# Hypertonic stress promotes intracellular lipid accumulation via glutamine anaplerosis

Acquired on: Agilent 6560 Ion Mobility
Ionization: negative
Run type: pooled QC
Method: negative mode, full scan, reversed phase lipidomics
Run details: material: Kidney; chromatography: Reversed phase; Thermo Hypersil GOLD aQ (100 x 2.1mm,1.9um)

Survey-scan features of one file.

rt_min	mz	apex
8.57	212.9969	8.1e3
8.57	494.3606	7.6e3
8.58	457.0129	8.3e3
8.60	808.5332	9.9e3
8.63	244.9964	8.6e3
8.63	230.9875	8.2e3
8.68	264.9910	1.0e4
8.68	262.9932	9.4e3
8.70	283.0049	9.1e3
8.71	265.0088	7.8e3
8.73	255.0050	8.1e3
8.75	231.0033	8.4e3
8.76	363.0086	1.2e4
8.76	593.4053	1.2e4
8.76	369.0060	1.1e4
8.76	279.0032	1.0e4
8.76	365.0111	9.3e3
8.76	158.9767	8.5e3
8.80	1269.7643	1.8e4
8.80	807.0460	9.5e3
8.80	507.0222	8.9e3
8.80	1286.7542	8.9e3
8.81	173.0451	1.1e4
8.81	451.0162	1.0e4
8.81	395.2433	9.7e3
8.81	685.0367	9.6e3
8.81	857.0504	8.8e3
8.81	553.4799	8.5e3
8.81	292.9984	8.3e3
8.81	139.0762	8.2e3
8.81	357.1897	7.9e3
8.81	505.2641	7.6e3
8.83	165.0187	1.5e4
8.83	185.0277	1.4e4
8.83	771.0433	1.1e4
8.83	517.0192	1.0e4
8.83	459.2276	9.9e3
8.83	139.0066	8.8e3
8.83	523.4714	8.8e3
8.83	903.0543	8.5e3
